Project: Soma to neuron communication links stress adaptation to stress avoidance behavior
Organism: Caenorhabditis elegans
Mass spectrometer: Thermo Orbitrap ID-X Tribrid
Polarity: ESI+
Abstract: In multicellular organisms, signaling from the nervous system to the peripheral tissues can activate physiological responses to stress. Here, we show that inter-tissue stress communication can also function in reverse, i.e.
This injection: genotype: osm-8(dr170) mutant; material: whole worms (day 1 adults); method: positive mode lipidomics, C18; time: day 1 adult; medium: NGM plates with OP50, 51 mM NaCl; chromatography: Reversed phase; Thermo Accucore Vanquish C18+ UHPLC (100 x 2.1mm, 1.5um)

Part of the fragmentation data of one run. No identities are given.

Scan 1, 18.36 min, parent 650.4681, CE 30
88.1119 (22), 97.9952 (11), 266.2489 (25), 507.8125 (12), 650.4692 (100)

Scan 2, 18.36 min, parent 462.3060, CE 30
62.8076 (17), 74.4262 (17), 88.1121 (100), 93.6261 (16), 102.1277 (49), 180.1410 (18), 295.5460 (16)

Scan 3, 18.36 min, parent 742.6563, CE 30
113.0597 (100), 173.0811 (44), 184.0751 (58), 307.1152 (50), 420.4351 (59), 679.8183 (48)

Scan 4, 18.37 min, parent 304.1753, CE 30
52.9715 (100), 128.9544 (92), 153.1018 (90)

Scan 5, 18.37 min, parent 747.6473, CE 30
89.0599 (27), 91.9664 (16), 223.2379 (18), 416.8381 (17), 444.8380 (19), 747.6488 (100)

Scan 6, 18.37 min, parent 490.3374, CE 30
59.0604 (39), 88.1119 (100), 102.1274 (26), 314.9841 (19)

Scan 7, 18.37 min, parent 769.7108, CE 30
82.4091 (55), 179.5581 (60), 184.0731 (100), 192.5042 (59), 371.5857 (53), 508.8854 (68), 720.8051 (64)

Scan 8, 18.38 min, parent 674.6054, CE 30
145.2295 (5), 674.6035 (100)

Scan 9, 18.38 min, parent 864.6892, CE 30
96.0775 (6), 184.0731 (2), 341.3405 (1), 361.9756 (1), 379.1167 (1), 864.6887 (100)

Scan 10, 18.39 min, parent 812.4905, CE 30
88.1118 (10), 93.0417 (4), 132.1176 (4), 184.0738 (9), 513.5989 (4), 812.4879 (100)

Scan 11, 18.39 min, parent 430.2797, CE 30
88.1116 (100), 102.1272 (29), 130.9802 (17), 139.0767 (19)

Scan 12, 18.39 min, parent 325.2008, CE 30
61.2990 (94), 70.9366 (100), 255.6163 (92), 309.3908 (100)

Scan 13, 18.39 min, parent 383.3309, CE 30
88.1123 (15), 247.2439 (20), 281.7931 (15), 383.3308 (100)

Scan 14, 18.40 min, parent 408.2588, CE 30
88.1117 (100), 89.0601 (71), 97.0646 (85), 140.0949 (78)

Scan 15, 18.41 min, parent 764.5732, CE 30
89.4089 (6), 94.4437 (5), 102.1274 (100), 116.1739 (6), 121.4284 (7), 124.6166 (5), 277.4863 (6), 368.1943 (5), 476.0000 (6)

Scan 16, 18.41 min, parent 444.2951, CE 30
60.0769 (22), 74.0964 (26), 88.1120 (100)

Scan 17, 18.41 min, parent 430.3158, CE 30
63.5097 (17), 85.3269 (19), 88.1118 (100), 154.2064 (17)

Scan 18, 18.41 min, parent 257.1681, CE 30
249.1113 (24), 257.1679 (100)

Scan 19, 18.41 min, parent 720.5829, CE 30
95.0849 (9), 140.1247 (9), 395.8420 (9), 416.9189 (8), 421.3298 (38), 423.3489 (31), 451.7169 (8), 531.4896 (8), 591.0299 (9), 601.5178 (21), 699.7405 (8), 720.5836 (100)

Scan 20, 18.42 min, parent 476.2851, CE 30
59.0602 (65), 88.1121 (100), 100.0560 (43), 102.1275 (60), 122.1407 (44), 257.8921 (45), 285.9316 (40), 317.1968 (42), 436.9005 (47)

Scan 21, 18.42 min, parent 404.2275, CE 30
88.1120 (100), 140.9483 (17), 182.8107 (17), 253.1506 (17)

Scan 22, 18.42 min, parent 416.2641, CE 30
61.4297 (21), 68.5618 (21), 88.1120 (100), 89.2689 (27), 102.1280 (30), 109.4606 (24), 315.5072 (26), 346.1749 (20)

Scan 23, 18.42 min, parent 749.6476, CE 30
88.1120 (100), 91.6400 (9), 120.0627 (9), 224.3314 (10)

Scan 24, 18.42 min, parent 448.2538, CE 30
59.0607 (20), 62.5462 (10), 88.1118 (100), 96.1678 (13), 97.0645 (10), 256.5858 (11), 262.6513 (11)

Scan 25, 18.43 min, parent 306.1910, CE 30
54.1448 (82), 55.2737 (91), 57.3978 (90), 59.9676 (88), 66.6828 (96), 78.3843 (97), 80.4293 (91), 102.5137 (86), 141.9874 (100), 146.4624 (94), 201.1742 (94), 231.3404 (93)

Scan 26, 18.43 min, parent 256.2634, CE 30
68.0056 (9), 194.0106 (13), 200.8301 (9), 212.1030 (11), 256.2638 (100)

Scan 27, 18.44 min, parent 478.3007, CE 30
59.0604 (2), 88.1119 (100), 233.1953 (2)

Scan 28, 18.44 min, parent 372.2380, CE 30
88.1122 (100), 92.1306 (21), 102.1278 (48), 155.6901 (24)

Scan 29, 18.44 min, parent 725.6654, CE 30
113.0598 (100), 172.1877 (38), 190.9018 (43), 195.8534 (36), 382.0133 (38), 503.3161 (36)

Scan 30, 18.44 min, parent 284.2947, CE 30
84.0707 (22), 120.1626 (20), 146.1462 (19), 284.2958 (100)

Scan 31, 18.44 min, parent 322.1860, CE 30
54.8503 (72), 56.9461 (78), 62.7760 (79), 71.7811 (100), 95.6341 (78), 168.6891 (71)

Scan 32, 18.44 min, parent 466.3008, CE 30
88.1118 (100), 256.1639 (48), 264.8324 (59), 281.6938 (48)

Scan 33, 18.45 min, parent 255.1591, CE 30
55.9526 (70), 57.9467 (77), 61.8968 (69), 61.9568 (79), 74.9497 (70), 84.1140 (80), 99.0158 (70), 100.9913 (72), 102.8870 (70), 104.9101 (68), 111.0426 (77), 153.8893 (72), 166.9578 (78), 170.1807 (81), 180.1920 (72), 194.1533 (79), 200.1538 (100), 206.9653 (75), 215.1849 (83), 216.8223 (68), 244.1119 (69), 248.9880 (74)

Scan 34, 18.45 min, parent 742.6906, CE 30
78.9884 (83), 113.0599 (100), 151.9544 (70), 649.2526 (91), 657.8967 (74)

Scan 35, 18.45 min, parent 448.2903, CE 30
50.8698 (9), 72.6842 (11), 87.3644 (8), 88.1119 (100), 107.8976 (9), 126.9934 (10), 139.6481 (10)

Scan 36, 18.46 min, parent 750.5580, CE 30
88.1119 (100), 117.7818 (3), 309.8939 (3)

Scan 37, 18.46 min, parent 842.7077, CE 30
184.0742 (65), 233.8318 (54), 250.2531 (100), 254.1702 (45), 793.3605 (53)

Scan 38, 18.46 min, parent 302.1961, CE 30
52.0688 (100), 72.9457 (86), 83.1022 (90)

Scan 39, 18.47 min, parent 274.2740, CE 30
60.9804 (18), 71.0495 (18), 88.9590 (20), 113.0598 (29), 274.2740 (100)

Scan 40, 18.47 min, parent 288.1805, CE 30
88.0757 (46), 106.0859 (100), 221.7964 (10), 227.2008 (15)

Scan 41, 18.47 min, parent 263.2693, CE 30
117.0946 (12), 132.1381 (100), 146.1536 (20), 157.9229 (14)

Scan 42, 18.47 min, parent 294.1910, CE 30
77.4619 (80), 77.4680 (99), 106.2515 (99), 113.1300 (100), 278.9472 (94)

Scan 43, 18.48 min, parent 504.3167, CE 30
74.0966 (24), 88.1119 (100), 102.1281 (25), 344.7259 (21)

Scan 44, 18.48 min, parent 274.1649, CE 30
70.6600 (77), 90.9999 (69), 101.0596 (100), 209.3024 (85)

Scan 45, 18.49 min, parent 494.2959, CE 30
59.0602 (79), 88.1119 (100), 102.1280 (75), 103.1310 (56), 143.0317 (67), 295.9268 (59)

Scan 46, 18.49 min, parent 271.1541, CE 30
187.9770 (100), 205.9879 (72), 215.7868 (62)

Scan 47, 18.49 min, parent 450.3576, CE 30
59.0603 (39), 60.0807 (50), 88.1117 (100), 410.0917 (19)

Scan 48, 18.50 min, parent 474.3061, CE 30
59.0605 (34), 88.1118 (100), 123.8401 (21), 190.0004 (21)

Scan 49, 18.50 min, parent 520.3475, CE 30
59.0603 (38), 88.1121 (100), 95.0849 (33), 102.1279 (79), 141.8685 (29), 333.2595 (34), 359.2447 (32)

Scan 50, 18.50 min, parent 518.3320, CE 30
88.1119 (100), 102.1276 (32), 103.4429 (23), 105.2444 (24), 122.5980 (24), 367.2045 (23)

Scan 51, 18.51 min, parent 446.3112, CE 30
59.8177 (11), 88.1119 (100), 102.1276 (25)

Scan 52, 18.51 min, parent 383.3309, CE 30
68.3552 (14), 88.1117 (22), 95.7025 (13), 383.3302 (100)

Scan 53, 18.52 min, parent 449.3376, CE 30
56.9433 (14), 59.0602 (100), 67.3923 (14), 88.1119 (32), 118.4438 (13)

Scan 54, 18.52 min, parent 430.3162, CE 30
52.0381 (19), 59.0606 (31), 88.1117 (100), 102.1272 (24)

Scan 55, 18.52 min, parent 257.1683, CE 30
52.9720 (15), 150.0335 (17), 164.9985 (15), 202.9890 (15), 257.1672 (100)

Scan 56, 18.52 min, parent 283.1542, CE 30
52.0495 (100), 135.0448 (84), 163.0636 (79), 193.2249 (93)

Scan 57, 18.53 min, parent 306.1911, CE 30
76.0215 (91), 78.0958 (79), 90.9753 (90), 113.0595 (100), 187.2176 (78)

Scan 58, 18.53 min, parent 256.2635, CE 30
70.9545 (12), 194.0100 (13), 207.0013 (11), 256.2630 (100)

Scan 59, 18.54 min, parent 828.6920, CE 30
113.0595 (100), 173.0807 (35), 184.0736 (44), 244.0992 (14)

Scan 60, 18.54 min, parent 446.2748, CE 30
59.0603 (20), 74.0967 (15), 88.1119 (100), 102.1277 (39)

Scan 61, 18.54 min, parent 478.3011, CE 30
59.0603 (2), 88.1119 (100)

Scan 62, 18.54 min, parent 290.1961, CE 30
50.9007 (34), 72.9943 (37), 127.0757 (42), 169.0867 (100), 187.9776 (48), 200.8392 (33), 205.9356 (39)

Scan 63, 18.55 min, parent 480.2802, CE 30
88.1119 (100), 89.0600 (14), 89.1151 (19), 423.1051 (11)
